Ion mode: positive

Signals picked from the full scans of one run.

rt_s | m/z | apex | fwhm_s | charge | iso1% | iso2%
25 | 158.963 | 7.3e1 | 19 | - | - | -
42 | 223.983 | 4.1e2 | 4 | - | - | -
42 | 182.960 | 3.5e2 | 4 | - | - | -
42 | 641.829 | 1.8e2 | 2 | 1 | 66 | -
42 | 225.983 | 1.7e2 | 4 | - | - | -
42 | 224.984 | 1.4e2 | 3 | - | - | -
42 | 382.910 | 1.4e2 | 3 | - | - | -
42 | 184.957 | 1.3e2 | 3 | 1 | 19 | -
42 | 183.962 | 1.2e2 | 4 | - | - | -
42 | 268.940 | 1.2e2 | 4 | - | - | -
42 | 383.910 | 9.7e1 | 3 | - | - | -
42 | 670.793 | 8.1e1 | 3 | - | - | -
42 | 231.916 | 8.1e1 | 4 | - | - | -
42 | 672.777 | 6.8e1 | 3 | - | - | -
43 | 111.013 | 3.0e2 | 5 | - | - | -
43 | 112.010 | 2.9e2 | 4 | 1 | 4 | -
43 | 200.969 | 2.4e2 | 3 | - | - | -
43 | 213.911 | 1.9e2 | 5 | - | - | -
43 | 254.935 | 1.7e2 | 2 | - | - | -
43 | 638.831 | 1.4e2 | 4 | - | - | -
43 | 114.992 | 1.3e2 | 4 | - | - | -
43 | 639.834 | 1.3e2 | 3 | - | - | -
43 | 151.038 | 1.2e2 | 4 | - | - | -
43 | 384.905 | 1.1e2 | 3 | - | - | -
43 | 201.975 | 8.7e1 | 3 | - | - | -
43 | 255.934 | 8.3e1 | 3 | - | - | -
43 | 270.939 | 8.2e1 | 3 | - | - | -
43 | 112.973 | 7.9e1 | 4 | - | - | -
43 | 110.004 | 7.7e2 | 2 | - | - | -
43 | 140.963 | 2.1e2 | 5 | - | - | -
43 | 128.023 | 1.1e2 | 5 | - | - | -
43 | 214.911 | 9.3e1 | 4 | - | - | -
46 | 678.654 | 1.3e2 | 3 | - | - | -
46 | 426.800 | 1.2e2 | 3 | - | - | -
46 | 1098.418 | 9.2e1 | 3 | - | - | -
47 | 528.720 | 3.0e2 | 3 | - | - | -
47 | 510.748 | 1.9e2 | 3 | - | - | -
47 | 358.817 | 1.8e2 | 3 | - | - | -
47 | 930.506 | 1.2e2 | 3 | - | - | -
47 | 846.561 | 1.1e2 | 3 | - | - | -
47 | 1284.301 | 1.0e2 | 3 | - | - | -
47 | 1014.466 | 9.8e1 | 3 | - | - | -
47 | 932.515 | 9.6e1 | 3 | - | - | -
47 | 848.555 | 9.0e1 | 3 | - | - | -
47 | 1082.421 | 8.3e1 | 2 | - | - | -
47 | 512.744 | 8.3e1 | 2 | - | - | -
47 | 1115.394 | 6.9e1 | 3 | - | - | -
47 | 1282.302 | 6.3e1 | 3 | - | - | -
47 | 1504.198 | 6.3e1 | 2 | - | - | -
47 | 866.527 | 6.0e1 | 3 | - | - | -
47 | 290.833 | 2.8e3 | 3 | - | - | -
47 | 206.875 | 1.7e3 | 4 | - | - | -
47 | 542.691 | 1.3e3 | 3 | 1 | 9 | 56
47 | 458.740 | 1.1e3 | 3 | - | - | -
47 | 122.925 | 1.0e3 | 4 | - | - | -
47 | 292.834 | 1.0e3 | 3 | - | - | -
47 | 526.720 | 6.4e2 | 4 | - | - | -
47 | 208.880 | 5.7e2 | 3 | - | - | -
47 | 274.864 | 5.3e2 | 4 | - | - | -
47 | 460.739 | 5.2e2 | 3 | - | - | -
47 | 442.770 | 4.9e2 | 3 | - | - | -
47 | 124.926 | 2.3e2 | 4 | - | - | -
47 | 610.673 | 2.2e2 | 3 | - | - | -
47 | 374.789 | 2.2e2 | 3 | - | - | -
47 | 694.632 | 2.2e2 | 3 | - | - | -
47 | 778.581 | 2.2e2 | 3 | - | - | -
47 | 626.647 | 2.1e2 | 3 | - | - | -
47 | 710.596 | 2.1e2 | 2 | - | - | -
47 | 862.534 | 1.9e2 | 3 | - | - | -
47 | 794.558 | 1.9e2 | 3 | - | - | -
47 | 190.911 | 1.7e2 | 4 | - | - | -
47 | 546.694 | 1.7e2 | 3 | - | - | -
47 | 712.600 | 1.7e2 | 3 | - | - | -
47 | 1030.441 | 1.5e2 | 3 | - | - | -
47 | 294.833 | 1.4e2 | 4 | - | - | -
47 | 796.554 | 1.3e2 | 3 | - | - | -
47 | 964.457 | 9.9e1 | 3 | - | - | -
47 | 1132.373 | 9.5e1 | 3 | - | - | -
47 | 1286.291 | 7.3e1 | 2 | - | - | -
48 | 800.522 | 8.8e1 | 2 | - | - | -
49 | 208.967 | 1.1e3 | 2 | - | - | -
49 | 222.983 | 2.7e2 | 2 | - | - | -
49 | 185.030 | 4.9e2 | 2 | - | - | -
49 | 171.016 | 3.4e2 | 2 | - | - | -
49 | 222.024 | 1.7e2 | 2 | - | - | -
49 | 105.116 | 1.4e2 | 2 | - | - | -
49 | 175.117 | 1.1e2 | 2 | - | - | -
50 | 212.843 | 2.0e2 | 4 | - | - | -
50 | 133.062 | 9.8e1 | 3 | - | - | -
50 | 348.760 | 8.9e1 | 2 | - | - | -
51 | 174.891 | 1.3e2 | 5 | - | - | -
51 | 148.058 | 5.3e2 | 3 | 1 | 11 | -
51 | 130.050 | 4.3e2 | 4 | - | - | -
51 | 102.060 | 1.2e2 | 3 | - | - | -
51 | 104.076 | 7.9e1 | 2 | - | - | -
52 | 147.076 | 2.7e2 | 4 | - | - | -
53 | 219.021 | 1.2e2 | 3 | - | - | -
53 | 215.012 | 8.6e1 | 3 | - | - | -
54 | 455.088 | 4.9e2 | 3 | 1 | 19 | 16
54 | 138.054 | 3.8e2 | 3 | - | - | -
55 | 293.050 | 5.3e2 | 3 | - | - | -
55 | 263.006 | 5.3e2 | 7 | 1 | 13 | -
55 | 116.072 | 3.5e2 | 3 | - | - | -
55 | 247.036 | 1.3e2 | 7 | - | - | -
56 | 489.160 | 1.4e2 | 4 | - | - | -
56 | 161.091 | 7.7e1 | 3 | - | - | -
56 | 383.057 | 5.6e2 | 4 | - | - | -
56 | 723.140 | 2.7e2 | 3 | - | - | -
56 | 544.100 | 1.6e2 | 3 | - | - | -
56 | 366.091 | 9.1e1 | 2 | - | - | -
56 | 163.058 | 8.5e1 | 3 | - | - | -
56 | 541.104 | 6.9e1 | 3 | - | - | -
57 | 543.088 | 5.2e2 | 3 | - | - | -
57 | 325.095 | 4.5e2 | 2 | - | - | -
57 | 276.108 | 4.4e2 | 3 | - | - | -
57 | 335.047 | 3.1e2 | 2 | - | - | -
57 | 127.041 | 2.5e2 | 4 | - | - | -
57 | 738.095 | 1.9e2 | 3 | 1 | 61 | -
57 | 145.052 | 1.7e2 | 3 | - | - | -
57 | 707.160 | 1.0e2 | 3 | - | - | -
57 | 514.090 | 9.7e1 | 4 | - | - | -
57 | 123.059 | 9.2e1 | 2 | - | - | -
57 | 525.119 | 6.4e1 | 3 | - | - | -
57 | 348.051 | 5.1e2 | 3 | 1 | 20 | -
57 | 396.012 | 1.0e2 | 6 | - | - | -
57 | 476.137 | 8.9e1 | 4 | - | - | -
57 | 261.029 | 6.2e1 | 6 | - | - | -
59 | 516.966 | 7.0e1 | 4 | - | - | -
67 | 277.962 | 9.5e1 | 7 | - | - | -
77 | 118.089 | 1.1e2 | 4 | 1 | 10 | -
78 | 348.051 | 5.9e2 | 2 | - | - | -
78 | 484.086 | 1.2e2 | 2 | 1 | 23 | -
80 | 161.094 | 6.0e1 | 3 | - | - | -
85 | 150.060 | 8.4e1 | 6 | 1 | 10 | -
86 | 133.035 | 7.5e1 | 4 | - | - | -
89 | 337.075 | 1.8e2 | 3 | 2 | 25 | -
89 | 169.012 | 1.5e2 | 4 | 1 | 12 | -
90 | 393.962 | 2.7e2 | 3 | - | - | -
90 | 129.021 | 2.1e2 | 4 | - | - | -
90 | 437.947 | 2.0e2 | 4 | - | - | -
90 | 139.005 | 1.9e2 | 3 | - | - | -
90 | 438.952 | 1.9e2 | 4 | - | - | -
90 | 408.999 | 1.0e2 | 3 | - | - | -
90 | 111.011 | 7.0e1 | 3 | - | - | -
90 | 157.014 | 6.6e1 | 4 | - | - | -
95 | 141.960 | 6.0e1 | 3 | - | - | -
100 | 123.047 | 2.1e2 | 8 | - | - | -
100 | 141.962 | 7.4e1 | 14 | - | - | -
101 | 165.054 | 2.2e2 | 8 | - | - | -
101 | 322.072 | 6.3e1 | 10 | - | - | -
110 | 332.121 | 8.8e1 | 3 | - | - | -
110 | 113.038 | 7.6e1 | 3 | - | - | -
112 | 165.053 | 3.4e2 | 3 | 1 | 13 | -
112 | 123.047 | 6.3e1 | 3 | - | - | -
113 | 182.076 | 4.7e2 | 3 | - | - | -
113 | 136.077 | 1.9e2 | 3 | - | - | -
113 | 613.114 | 1.7e2 | 3 | - | - | -
113 | 147.045 | 6.9e1 | 4 | - | - | -
113 | 307.066 | 2.4e2 | 4 | 1 | 24 | -
113 | 101.028 | 1.2e2 | 4 | - | - | -
113 | 407.974 | 8.4e1 | 2 | - | - | -
113 | 346.042 | 7.0e1 | 4 | - | - | -
116 | 141.961 | 6.6e1 | 25 | - | - | -
118 | 348.054 | 1.6e2 | 3 | - | - | -
119 | 269.097 | 3.0e2 | 3 | - | - | -
119 | 136.063 | 2.3e2 | 3 | - | - | -
123 | 132.101 | 4.6e2 | 3 | - | - | -
123 | 152.058 | 8.5e1 | 3 | - | - | -
123 | 133.109 | 6.2e1 | 3 | - | - | -
127 | 346.100 | 7.3e1 | 2 | - | - | -
129 | 158.962 | 6.7e1 | 18 | - | - | -
131 | 261.137 | 6.0e1 | 3 | - | - | -
138 | 538.092 | 6.0e1 | 3 | - | - | -
153 | 167.089 | 1.3e2 | 3 | - | - | -
158 | 384.089 | 6.9e1 | 4 | - | - | -
162 | 220.111 | 2.1e2 | 2 | - | - | -
164 | 219.129 | 9.6e1 | 3 | - | - | -
171 | 113.969 | 6.0e1 | 57 | - | - | -
176 | 474.143 | 2.2e2 | 3 | - | - | -
186 | 235.138 | 8.0e1 | 3 | - | - | -
188 | 448.168 | 2.4e2 | 3 | - | - | -
192 | 188.065 | 5.0e2 | 3 | - | - | -
192 | 205.092 | 2.1e2 | 3 | - | - | -
195 | 561.203 | 9.8e1 | 3 | 1 | 26 | -
201 | 231.163 | 8.1e1 | 3 | - | - | -
204 | 113.968 | 6.3e1 | 46 | - | - | -
216 | 581.105 | 3.3e3 | 3 | 1 | 33 | 9
216 | 563.097 | 6.9e1 | 4 | - | - | -
227 | 595.120 | 1.0e2 | 4 | - | - | -
228 | 582.112 | 2.4e3 | 4 | 1 | 33 | -
228 | 580.101 | 1.5e2 | 4 | - | - | -
228 | 613.101 | 1.4e2 | 5 | - | - | -
228 | 1161.191 | 1.2e2 | 3 | - | - | -
228 | 1215.093 | 8.7e1 | 3 | - | - | -
228 | 608.061 | 8.6e1 | 3 | - | - | -
228 | 635.027 | 7.2e1 | 3 | - | - | -
228 | 634.013 | 6.6e1 | 3 | 1 | 65 | -
228 | 579.090 | 1.0e2 | 4 | - | - | -
233 | 565.110 | 3.3e3 | 3 | 1 | 35 | 10
233 | 547.110 | 1.0e2 | 2 | - | - | -
234 | 233.076 | 7.2e1 | 3 | - | - | -
235 | 611.111 | 4.7e3 | 4 | 1 | 45 | 13
235 | 664.021 | 1.6e2 | 3 | - | - | -
235 | 665.029 | 1.2e2 | 4 | 1 | 44 | 29
235 | 633.097 | 7.5e1 | 2 | - | - | -
236 | 614.115 | 1.3e2 | 4 | - | - | -
236 | 610.110 | 1.3e2 | 3 | - | - | -
236 | 1274.108 | 6.5e1 | 2 | - | - | -
239 | 113.970 | 6.3e1 | 20 | - | - | -
240 | 595.128 | 8.8e1 | 2 | - | - | -
243 | 618.026 | 8.9e1 | 4 | - | - | -
244 | 566.117 | 3.1e3 | 3 | 1 | 29 | -
244 | 547.107 | 2.7e2 | 3 | 1 | 26 | -
244 | 1129.206 | 1.1e2 | 3 | 1 | 48 | -
244 | 619.032 | 7.2e1 | 3 | - | - | -
244 | 245.181 | 6.8e1 | 4 | - | - | -
245 | 956.046 | 7.2e1 | 2 | 1 | 94 | -
245 | 340.057 | 3.6e2 | 3 | - | - | -
245 | 437.965 | 7.1e1 | 2 | - | - | -
246 | 611.120 | 7.6e1 | 4 | - | - | -
247 | 449.076 | 1.3e3 | 3 | 1 | 27 | -
249 | 587.089 | 6.3e1 | 3 | - | - | -
250 | 565.110 | 3.7e3 | 4 | 1 | 35 | 10
250 | 547.106 | 1.2e2 | 4 | - | - | -
252 | 567.129 | 1.0e2 | 3 | - | - | -
257 | 596.127 | 2.5e3 | 3 | 1 | 29 | 7
257 | 433.087 | 1.9e2 | 3 | 1 | 29 | -
257 | 648.028 | 1.7e2 | 3 | - | - | -
257 | 649.037 | 1.6e2 | 4 | 1 | 33 | -
257 | 617.102 | 1.0e2 | 3 | - | - | -
257 | 1242.123 | 9.1e1 | 3 | 1 | 107 | -
260 | 480.196 | 2.9e2 | 3 | - | - | -
261 | 481.191 | 7.8e1 | 3 | - | - | -
263 | 565.120 | 1.1e2 | 4 | 1 | 41 | -
263 | 757.135 | 2.8e3 | 3 | 1 | 38 | 13
263 | 760.134 | 7.8e1 | 3 | - | - | -
265 | 787.142 | 2.0e3 | 3 | 1 | 43 | 14
265 | 626.134 | 2.5e3 | 3 | 1 | 32 | 8
265 | 482.207 | 2.6e2 | 3 | - | - | -
265 | 678.038 | 1.6e2 | 3 | 1 | 65 | -
265 | 463.096 | 1.1e2 | 3 | - | - | -
267 | 535.108 | 1.6e2 | 3 | 1 | 31 | -
267 | 481.191 | 8.2e1 | 3 | - | - | -
268 | 480.193 | 3.0e2 | 3 | - | - | -
271 | 683.091 | 3.6e2 | 3 | 1 | 38 | -
271 | 595.124 | 1.2e2 | 4 | - | - | -
273 | 433.088 | 2.3e2 | 3 | - | - | -
278 | 339.055 | 1.3e2 | 3 | - | - | -
279 | 503.158 | 2.4e2 | 3 | - | - | -
279 | 311.115 | 8.4e1 | 2 | - | - | -
279 | 520.157 | 6.6e1 | 3 | - | - | -
279 | 593.108 | 6.4e1 | 5 | - | - | -
280 | 757.140 | 1.5e2 | 3 | 1 | 35 | -
281 | 147.044 | 1.8e2 | 3 | - | - | -
283 | 463.095 | 2.0e2 | 3 | - | - | -
284 | 449.082 | 1.6e2 | 3 | - | - | -
290 | 147.048 | 7.1e1 | 4 | - | - | -
291 | 147.044 | 6.5e1 | 3 | - | - | -
291 | 801.160 | 3.9e3 | 3 | 1 | 40 | 14
292 | 741.143 | 2.4e3 | 3 | 1 | 38 | 12
292 | 771.150 | 5.8e3 | 4 | 1 | 37 | 12
292 | 331.065 | 3.3e2 | 4 | 1 | 17 | -
292 | 493.101 | 3.2e2 | 4 | 1 | 25 | -
292 | 824.060 | 7.0e1 | 3 | - | - | -
293 | 825.067 | 8.6e1 | 4 | - | - | -
295 | 655.140 | 1.8e2 | 3 | 1 | 28 | 10
298 | 182.189 | 6.4e1 | 4 | - | - | -
302 | 639.143 | 9.1e2 | 3 | 1 | 35 | 9
303 | 609.139 | 6.2e1 | 3 | - | - | -
304 | 130.971 | 6.5e1 | 17 | - | - | -
304 | 113.969 | 6.3e1 | 10 | - | - | -
306 | 577.113 | 2.7e2 | 4 | 1 | 30 | -
307 | 741.142 | 2.3e2 | 4 | 1 | 41 | -
309 | 801.155 | 6.3e1 | 2 | 1 | 44 | -
310 | 771.150 | 2.3e2 | 4 | 1 | 39 | -
314 | 353.068 | 1.2e2 | 6 | - | - | -
316 | 859.121 | 2.8e2 | 3 | 1 | 41 | -
318 | 985.173 | 6.5e2 | 3 | 1 | 50 | -
318 | 495.110 | 4.2e2 | 4 | - | - | -
318 | 588.040 | 8.9e1 | 5 | - | - | -
318 | 331.065 | 7.1e1 | 4 | - | - | -
318 | 494.098 | 1.4e3 | 3 | - | - | -
318 | 1038.087 | 9.8e1 | 4 | 1 | 82 | -
320 | 463.093 | 2.1e2 | 4 | 1 | 27 | -
320 | 130.971 | 6.3e1 | 12 | - | - | -
325 | 113.968 | 6.2e1 | 21 | - | - | -
326 | 130.969 | 6.6e1 | 53 | - | - | -
330 | 831.162 | 1.1e2 | 4 | 1 | 46 | -
331 | 494.112 | 9.2e1 | 4 | - | - | -
331 | 493.101 | 2.9e2 | 4 | 1 | 35 | -
331 | 745.145 | 6.9e1 | 2 | - | - | -
332 | 689.158 | 2.6e2 | 4 | 1 | 36 | -
340 | 801.164 | 1.0e2 | 4 | 1 | 47 | -
343 | 689.155 | 3.0e2 | 4 | 1 | 35 | 11
347 | 411.014 | 2.3e2 | 4 | 1 | 19 | 11
351 | 113.968 | 6.4e1 | 49 | - | - | -
363 | 158.962 | 1.3e2 | 129 | - | - | -
390 | 130.970 | 6.8e1 | 17 | - | - | -
409 | 128.956 | 6.3e1 | 20 | - | - | -
416 | 130.970 | 6.9e1 | 27 | 1 | 6 | -
422 | 113.968 | 7.0e1 | 64 | - | - | -
426 | 331.066 | 3.1e2 | 5 | - | - | -
427 | 527.123 | 7.7e1 | 7 | - | - | -
428 | 527.117 | 8.6e1 | 6 | 1 | 33 | -
430 | 275.190 | 2.8e2 | 6 | 1 | 26 | -
431 | 351.197 | 2.5e2 | 5 | - | - | -
431 | 710.313 | 1.1e2 | 4 | - | - | -
431 | 364.114 | 1.3e2 | 7 | 1 | 25 | -
431 | 195.134 | 1.1e2 | 6 | - | - | -
433 | 130.972 | 7.7e1 | 4 | - | - | -
435 | 111.023 | 7.2e1 | 11 | - | - | -
439 | 130.969 | 6.7e1 | 6 | - | - | -
454 | 277.209 | 9.0e1 | 3 | - | - | -
457 | 353.214 | 1.8e2 | 7 | - | - | -
457 | 307.074 | 7.2e1 | 6 | - | - | -
457 | 366.132 | 6.1e1 | 4 | - | - | -
457 | 295.214 | 2.2e2 | 5 | 1 | 18 | -
457 | 195.135 | 1.3e2 | 6 | - | - | -
457 | 277.206 | 1.3e2 | 6 | - | - | -
457 | 714.342 | 1.1e2 | 4 | 1 | 68 | -
463 | 179.140 | 2.6e2 | 6 | 1 | 16 | 2
463 | 482.200 | 1.1e2 | 4 | 1 | 47 | -
463 | 197.150 | 7.3e1 | 7 | - | - | -
463 | 269.075 | 7.2e1 | 6 | 1 | 28 | 89
472 | 158.962 | 1.5e2 | 120 | - | - | -
478 | 549.268 | 1.1e2 | 8 | 1 | 31 | -
478 | 130.969 | 6.1e1 | 35 | - | - | -
479 | 567.278 | 6.3e1 | 4 | - | - | -
495 | 158.962 | 1.2e2 | 11 | - | - | -
497 | 130.971 | 6.5e1 | 42 | - | - | -
498 | 228.191 | 6.2e1 | 8 | - | - | -
511 | 158.963 | 1.3e2 | 127 | - | - | -
512 | 158.961 | 1.2e2 | 5 | - | - | -
522 | 113.969 | 7.5e1 | 79 | - | - | -
536 | 113.968 | 6.7e1 | 14 | - | - | -
545 | 388.164 | 2.1e2 | 8 | - | - | -
547 | 404.187 | 8.4e1 | 6 | - | - | -
547 | 418.201 | 1.4e2 | 9 | - | - | -
547 | 105.075 | 1.0e2 | 8 | 1 | 13 | -
547 | 474.223 | 7.3e1 | 5 | 1 | 29 | -
548 | 432.213 | 2.9e2 | 10 | 1 | 27 | -
548 | 404.181 | 7.2e1 | 5 | - | - | -
548 | 121.069 | 6.1e1 | 8 | - | - | -
548 | 387.158 | 7.5e2 | 9 | - | - | -
548 | 409.140 | 2.0e2 | 9 | 1 | 26 | -
549 | 474.213 | 7.8e1 | 5 | - | - | -
617 | 700.305 | 6.5e1 | 3 | - | - | -
617 | 730.225 | 6.0e1 | 6 | - | - | -
618 | 353.254 | 2.0e2 | 10 | - | - | -
618 | 659.315 | 7.8e1 | 8 | - | - | -
618 | 730.235 | 6.3e1 | 10 | - | - | -
618 | 694.349 | 8.2e1 | 5 | 1 | 42 | -
624 | 476.254 | 1.1e2 | 6 | 1 | 18 | -
627 | 518.291 | 3.6e2 | 9 | 1 | 28 | -
634 | 353.252 | 1.6e2 | 9 | - | - | -
635 | 699.301 | 1.2e2 | 7 | - | - | -
635 | 694.350 | 8.1e1 | 8 | 1 | 54 | -
639 | 476.247 | 1.1e2 | 10 | 1 | 25 | -
642 | 518.291 | 2.5e2 | 8 | 1 | 32 | -
652 | 112.020 | 6.8e1 | 61 | - | - | -
656 | 112.021 | 6.5e1 | 7 | - | - | -
657 | 277.207 | 2.5e2 | 9 | - | - | -
667 | 527.203 | 8.5e1 | 7 | - | - | -
668 | 505.225 | 1.1e2 | 8 | - | - | -
669 | 333.227 | 4.0e2 | 8 | - | - | -
669 | 487.216 | 7.8e1 | 8 | 1 | 23 | -
670 | 334.233 | 9.7e1 | 9 | - | - | -
670 | 112.021 | 7.9e1 | 10 | - | - | -
671 | 478.264 | 2.8e2 | 9 | 1 | 28 | 5
674 | 520.305 | 8.7e2 | 9 | 1 | 32 | 7
677 | 579.242 | 1.0e2 | 9 | - | - | -
678 | 158.962 | 6.2e1 | 24 | - | - | -
681 | 353.254 | 1.0e2 | 9 | - | - | -
681 | 522.251 | 1.1e2 | 7 | - | - | -
687 | 478.263 | 3.4e2 | 9 | 1 | 26 | -
689 | 487.215 | 1.6e2 | 9 | - | - | -
689 | 527.200 | 6.3e1 | 7 | - | - | -
690 | 469.207 | 9.5e1 | 7 | - | - | -
690 | 520.305 | 7.5e2 | 8 | 1 | 30 | -
692 | 335.244 | 2.3e2 | 9 | 1 | 27 | -
693 | 507.240 | 6.9e1 | 9 | - | - | -
694 | 537.263 | 1.1e2 | 8 | - | - | -
696 | 353.252 | 1.4e2 | 3 | 1 | 27 | -
697 | 353.255 | 1.2e2 | 7 | 1 | 32 | -
701 | 337.262 | 6.7e1 | 6 | - | - | -
705 | 279.223 | 9.0e1 | 8 | - | - | -
727 | 454.267 | 8.3e1 | 6 | - | - | -
730 | 496.307 | 3.4e2 | 7 | 1 | 27 | -
734 | 522.322 | 1.2e2 | 6 | - | - | -
739 | 112.019 | 9.7e1 | 5 | - | - | -
752 | 522.315 | 1.0e2 | 3 | 1 | 25 | -
778 | 337.258 | 1.2e2 | 9 | - | - | -
815 | 505.222 | 1.4e2 | 10 | - | - | -
816 | 311.245 | 4.3e2 | 11 | 1 | 24 | -
817 | 539.161 | 1.1e2 | 7 | - | - | -
817 | 483.246 | 6.1e1 | 6 | - | - | -
818 | 465.233 | 1.4e2 | 12 | - | - | -
818 | 447.226 | 1.2e2 | 11 | - | - | -
818 | 483.239 | 6.9e1 | 9 | - | - | -
824 | 184.986 | 6.5e1 | 4 | - | - | -
